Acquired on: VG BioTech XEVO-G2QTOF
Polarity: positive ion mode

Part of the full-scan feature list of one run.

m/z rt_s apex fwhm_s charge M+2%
265.016 46 1.3e3 4 - -
219.985 46 1.1e3 4 - -
584.901 46 1.0e3 2 - -
185.961 46 8.3e2 3 - -
469.915 46 5.1e2 1 - -
186.958 46 4.9e2 3 - -
140.962 46 4.8e2 3 - -
528.902 46 4.7e2 1 - -
243.002 46 1.1e3 3 - -
452.907 46 8.3e2 1 - -
271.946 46 7.9e2 1 - -
125.986 46 6.3e2 2 - -
413.873 46 5.7e2 4 - -
355.942 46 5.0e2 1 - -
610.891 46 1.2e3 3 - -
527.905 46 5.8e2 1 - -
726.867 46 4.6e2 3 - -
158.012 46 6.0e2 4 - -
498.901 46 5.9e2 1 - -
272.945 46 5.8e2 1 - -
811.857 46 4.7e2 3 - -
643.885 46 1.4e3 4 1 -
234.183 46 7.1e2 3 - -
240.956 46 6.2e2 1 - -
288.957 47 8.8e2 4 - -
198.941 47 7.1e2 3 - -
468.918 47 6.5e2 1 - -
470.914 47 5.9e2 1 - -
314.956 47 9.4e2 3 - -
216.950 47 5.5e2 2 - -
316.951 47 5.8e2 1 - -
452.901 47 1.0e3 1 - -
498.910 47 9.7e2 1 - -
146.165 47 9.8e2 4 - -
234.178 47 5.7e2 1 - -
434.847 48 1.1e3 1 - -
602.769 48 8.2e2 1 - -
436.849 48 7.2e2 1 - -
604.774 48 1.0e3 1 - -
237.906 48 6.9e2 1 - -
324.861 48 9.3e2 1 - -
324.870 48 4.8e2 1 - -
572.754 48 1.3e3 1 - -
658.717 48 1.0e3 1 - -
574.751 48 7.0e2 1 - -
742.674 48 6.5e2 1 - -
336.845 48 6.2e2 1 - -
492.786 48 5.1e2 1 - -
824.626 48 4.6e2 1 - -
656.715 48 1.2e3 1 - -
740.672 48 1.1e3 1 - -
489.785 48 7.3e2 1 - -
294.848 48 7.1e2 1 - -
826.642 48 6.1e2 1 1 30
824.640 48 5.5e2 1 - -
908.599 48 4.7e2 1 - -
740.682 49 7.1e2 1 - -
910.600 49 6.0e2 1 - -
1078.528 49 5.5e2 1 - -
880.582 49 1.3e3 1 - -
712.656 49 1.3e3 1 - -
1300.395 49 6.5e2 1 1 81
1047.495 49 6.3e2 1 - -
574.758 49 4.6e2 1 - -
1006.531 49 6.2e2 1 1 -
1173.434 49 4.6e2 1 1 75
546.731 49 1.5e3 2 1 17
1048.501 49 1.3e3 1 1 -
796.621 49 1.2e3 1 - -
878.580 49 1.1e3 2 1 -
962.545 49 1.1e3 2 1 -
1132.461 49 9.0e2 1 1 67
1216.429 49 8.9e2 1 - -
376.808 49 7.8e2 2 - -
1006.517 49 5.9e2 1 1 86
1090.478 49 5.5e2 1 - -
1176.435 49 4.7e2 1 1 -
1046.512 49 9.7e2 1 - -
878.595 49 8.2e2 1 - -
1214.429 49 6.0e2 1 1 -
966.548 49 5.5e2 1 1 -
882.567 49 5.3e2 1 - -
878.561 49 9.5e2 0 - -
1384.347 49 6.8e2 1 1 -
1049.494 49 6.4e2 1 1 -
1136.433 49 4.8e2 1 - -
922.564 49 4.7e2 1 - -
710.655 49 1.5e3 2 - -
628.691 49 1.3e3 1 - -
462.771 49 1.0e3 1 - -
1046.491 49 9.7e2 1 - -
718.604 49 7.4e2 0 - -
1005.518 49 5.9e2 1 - -
1052.464 49 5.4e2 1 - -
1222.387 49 4.9e2 1 - -
1004.518 49 4.6e2 1 - -
716.616 50 1.5e3 1 - -
794.618 50 1.4e3 2 - -
966.528 50 9.0e2 1 1 -
884.556 50 8.5e2 1 - -
1220.395 50 7.4e2 1 - -
968.496 50 7.2e2 1 1 -
1054.465 50 6.7e2 1 - -
545.736 50 5.5e2 1 - -
1091.469 50 4.8e2 1 - -
962.533 50 1.2e3 1 - -
718.616 50 9.4e2 1 - -
968.508 50 9.3e2 1 - -
466.727 50 9.5e2 1 - -
800.568 50 6.8e2 1 - -
1306.339 50 4.9e2 0 - -
548.690 50 1.3e3 1 - -
886.534 50 6.9e2 1 - -
970.491 50 5.5e2 1 - -
293.854 50 4.8e2 1 - -
634.654 50 1.2e3 1 - -
884.535 50 8.7e2 2 - -
550.692 50 8.7e2 1 - -
298.804 50 8.3e2 1 - -
616.668 50 5.3e2 1 - -
448.744 50 1.5e3 1 - -
536.701 50 6.3e2 1 - -
708.589 50 5.2e2 1 - -
876.515 50 5.1e2 1 - -
870.556 50 4.8e2 1 - -
450.744 50 1.2e3 1 - -
706.585 50 4.8e2 1 - -
196.860 50 9.6e2 1 - -
522.678 50 7.5e2 1 - -
624.626 50 5.4e2 1 - -
524.673 51 1.2e3 1 - -
538.667 51 5.5e2 1 - -
247.913 51 9.5e2 1 - -
370.740 51 8.7e2 1 - -
181.961 51 6.8e2 1 - -
454.698 51 5.1e2 1 - -
208.973 51 4.9e2 1 - -
512.646 51 4.9e2 1 - -
331.874 51 4.8e2 1 - -
284.814 51 4.7e2 1 - -
272.788 51 1.2e3 0 - -
372.736 51 7.4e2 1 - -
222.988 51 1.3e3 1 - -
286.778 51 9.1e2 1 - -
321.849 51 6.0e2 1 - -
323.847 51 4.8e2 1 - -
262.759 51 9.3e2 1 - -
260.761 51 8.2e2 1 - -
362.702 51 7.3e2 1 - -
195.977 51 6.9e2 1 - -
288.775 51 5.8e2 1 - -
383.081 51 5.7e2 2 - -
421.794 51 5.0e2 1 - -
460.658 51 4.9e2 1 - -
362.706 51 1.2e3 1 - -
336.691 51 1.1e3 1 - -
360.711 51 1.0e3 1 - -
173.128 51 7.9e2 1 - -
436.637 51 7.4e2 0 - -
309.061 51 6.2e2 2 - -
584.500 51 4.8e2 0 - -
288.772 51 4.8e2 1 - -
247.917 51 9.6e2 1 - -
185.034 51 5.7e2 1 - -
386.719 51 5.1e2 1 - -
334.695 51 4.6e2 1 - -
209.958 51 1.2e3 1 - -
337.862 51 5.3e2 1 - -
557.119 52 5.4e2 1 - -
261.929 52 1.1e3 1 - -
249.038 52 1.6e3 4 - -
174.888 52 1.1e3 3 - -
181.071 52 6.0e2 1 - -
281.050 52 4.7e2 3 - -
223.972 52 1.3e3 1 - -
134.045 52 1.1e3 2 - -
186.019 52 5.0e2 1 - -
357.028 52 4.8e2 1 - -
109.029 52 6.7e2 2 - -
84.046 52 5.6e2 1 - -
120.066 53 8.1e2 3 - -
186.016 53 5.8e2 1 - -
147.077 53 5.2e2 2 - -
184.073 53 7.4e2 2 - -
102.055 53 1.2e3 2 - -
81.034 53 5.2e2 1 - -
84.044 53 7.6e2 2 - -
357.252 53 6.6e2 1 - -
169.051 53 5.2e2 3 - -
144.066 54 5.5e2 2 - -
357.024 54 4.7e2 2 1 -
455.119 55 7.6e2 2 - -
355.085 55 7.1e2 2 - -
116.069 55 6.8e2 1 - -
513.124 55 1.4e3 2 - -
383.090 55 5.0e2 1 - -
98.985 55 6.7e2 5 - -
231.169 55 7.2e2 1 - -
69.033 55 4.6e2 0 - -
203.049 55 6.3e2 3 - -
490.184 55 6.6e2 1 - -
517.005 56 6.3e2 1 - -
307.047 56 4.8e2 1 1 -
157.050 56 9.4e2 2 - -
217.082 56 8.4e2 2 - -
134.045 56 7.2e2 2 - -
263.019 56 6.2e2 1 - -
153.076 56 1.1e3 3 - -
490.176 56 1.1e3 2 1 -
117.055 56 6.7e2 3 - -
279.048 56 6.4e2 3 - -
287.098 56 4.8e2 2 - -
332.132 56 1.1e3 1 - -
396.034 56 7.2e2 1 - -
367.103 56 5.4e2 1 - -
129.055 56 1.1e3 3 - -
186.077 56 1.1e3 3 - -
295.102 56 6.5e2 2 - -
337.091 56 1.4e3 2 - -
186.076 56 1.3e3 1 - -
287.082 56 9.4e2 1 - -
199.064 56 5.8e2 3 - -
384.084 56 5.8e2 2 - -
224.113 56 1.3e3 2 - -
109.028 56 7.8e2 4 - -
139.040 56 7.1e2 3 - -
368.156 56 7.0e2 2 1 -
544.139 56 6.5e2 2 - -
123.065 56 5.5e2 2 - -
168.067 56 5.4e2 3 - -
193.071 57 1.4e3 3 - -
523.175 57 6.0e2 2 - -
576.098 57 5.2e2 1 - -
97.029 57 1.2e3 3 - -
111.044 57 8.4e2 3 - -
99.044 57 6.9e2 3 - -
396.150 57 5.3e2 3 - -
265.110 57 5.0e2 1 - -
115.039 57 7.8e2 2 - -
285.119 57 7.3e2 2 - -
263.052 57 5.2e2 2 - -
105.055 57 4.8e2 1 - -
174.113 57 1.2e3 3 - -
344.131 57 7.4e2 2 - -
256.083 57 7.4e2 2 - -
70.065 57 7.3e2 2 - -
272.115 57 1.3e3 1 - -
261.038 57 1.2e3 1 - -
442.157 57 1.1e3 2 - -
226.072 57 9.9e2 3 - -
289.093 57 7.7e2 1 - -
69.034 57 7.6e2 3 - -
174.078 57 6.5e2 1 - -
203.046 57 5.3e2 1 - -
257.071 57 5.3e2 2 - -
367.105 57 5.2e2 1 - -
100.040 57 1.3e3 3 - -
496.204 57 9.6e2 2 - -
396.035 57 8.7e2 1 - -
147.066 57 6.5e2 3 - -
181.053 57 5.8e2 2 - -
333.138 57 4.8e2 2 - -
278.124 57 4.7e2 2 - -
101.060 57 4.6e2 3 - -
345.131 57 8.3e2 2 - -
215.140 57 7.8e2 3 - -
137.081 57 6.8e2 2 - -
576.105 57 5.1e2 2 - -
163.060 57 1.1e3 3 - -
346.123 57 5.7e2 1 - -
424.147 57 5.3e2 1 - -
382.171 58 6.0e2 2 - -
259.083 58 4.8e2 2 - -
307.093 58 1.5e3 3 - -
337.086 58 9.8e2 1 - -
241.073 58 8.4e2 3 - -
275.993 58 9.2e2 4 - -
343.123 58 8.9e2 1 - -
408.148 58 5.7e2 1 - -
426.161 58 9.5e2 2 - -
232.156 58 8.3e2 2 - -
261.036 58 8.9e2 1 - -
476.166 58 4.7e2 1 - -
241.156 58 1.2e3 3 - -
179.049 58 8.7e2 2 - -
174.076 58 6.2e2 2 - -
352.156 58 4.8e2 2 - -
337.091 58 1.1e3 2 - -
460.203 58 7.9e2 3 - -
102.055 58 6.6e2 3 - -
310.091 58 5.5e2 1 - -
160.107 59 8.7e2 2 - -
256.082 59 5.6e2 1 - -
352.133 59 5.4e2 1 - -
396.036 59 9.0e2 1 - -
256.131 59 4.6e2 3 - -
323.076 59 8.9e2 2 - -
286.095 59 5.2e2 1 - -
118.087 59 1.5e3 3 - -
194.139 59 6.8e2 2 - -
361.052 59 5.3e2 1 - -
309.095 59 1.2e3 3 - -
307.083 59 7.4e2 3 - -
517.006 59 6.4e2 3 - -
228.125 59 4.9e2 3 - -
160.103 60 4.9e2 1 - -
302.063 60 8.0e2 4 - -
204.087 60 6.0e2 3 - -
352.150 60 4.7e2 1 - -
381.206 60 7.1e2 1 - -
144.103 60 4.7e2 5 - -
198.150 60 8.7e2 6 - -
337.090 61 6.4e2 1 - -
332.136 62 5.0e2 1 - -
381.209 62 5.0e2 1 - -
382.094 62 5.0e2 1 - -
246.097 62 6.7e2 3 - -
204.090 63 4.7e2 2 - -
463.066 63 5.1e2 3 1 -
175.024 65 5.9e2 6 - -
172.060 65 5.8e2 5 - -
160.060 66 9.6e2 4 1 -
285.908 66 4.8e2 5 - -
230.989 66 4.6e2 4 - -
131.033 66 4.6e2 6 - -
205.950 67 5.1e2 3 - -
198.149 68 6.6e2 6 - -
188.092 69 1.5e3 6 - -
308.092 70 1.2e3 4 - -
146.081 70 5.0e2 2 - -
128.951 71 5.8e2 5 - -
118.086 73 6.5e2 3 - -
130.964 74 4.9e2 1 - -
129.017 74 5.5e2 2 - -
144.102 75 1.1e3 3 1 -
130.966 76 6.3e2 9 - -
139.002 76 6.1e2 3 - -
141.961 77 8.1e2 1 - -
307.094 77 1.3e3 1 - -
160.060 78 5.6e2 3 - -
70.065 78 5.1e2 2 - -
335.073 79 6.3e2 3 1 15
82.028 80 7.6e2 4 - -
139.003 81 5.3e2 3 - -
335.076 81 7.9e2 1 - -
523.179 81 6.7e2 3 1 19
335.074 81 7.2e2 2 - -
172.977 81 6.7e2 4 - -
309.086 81 4.8e2 1 - -
179.050 82 7.8e2 2 - -
100.039 82 5.8e2 4 - -
300.047 82 5.3e2 2 - -
309.094 83 1.2e3 4 - -
310.086 83 4.7e2 1 - -
264.104 83 6.3e2 1 - -
162.022 84 4.6e2 2 - -
179.048 85 1.2e3 5 - -
229.154 85 1.1e3 7 - -
302.058 85 5.0e2 1 - -
264.108 85 7.4e2 2 - -
302.063 86 5.9e2 4 - -
202.951 86 5.0e2 3 - -
264.107 87 1.3e3 4 - -
291.949 87 5.9e2 3 - -
84.044 87 1.1e3 5 - -
84.045 87 9.6e2 2 - -
201.956 87 4.9e2 2 - -
157.014 88 5.2e2 3 - -
198.148 88 4.8e2 4 - -
229.160 89 5.0e2 1 - -
160.106 89 4.6e2 2 - -
308.089 90 1.2e3 1 1 -
157.013 90 6.9e2 3 - -
291.951 90 6.5e2 4 - -
111.007 90 5.5e2 5 - -
393.983 90 6.9e2 3 1 -
308.092 91 6.6e2 4 - -
201.955 91 7.3e2 5 - -
229.153 91 5.2e2 3 - -
291.953 92 5.7e2 1 - -
139.002 92 1.5e3 8 1 -
264.106 92 4.6e2 2 - -
128.949 93 4.8e2 7 - -
264.109 94 5.5e2 3 - -
128.951 94 5.0e2 7 - -
246.098 94 6.9e2 3 - -
160.107 96 1.1e3 6 - -
198.149 97 5.6e2 5 - -
229.156 97 5.1e2 1 - -
229.155 99 5.3e2 3 - -
128.951 101 6.2e2 4 - -
344.091 101 7.4e2 3 - -
130.966 101 8.0e2 2 - -
141.959 102 1.3e3 6 - -
241.154 102 6.6e2 3 - -
181.050 105 8.6e2 4 - -
292.023 105 5.3e2 3 - -
182.081 106 6.7e2 3 1 -
228.122 107 5.0e2 1 - -
181.053 107 4.9e2 1 - -
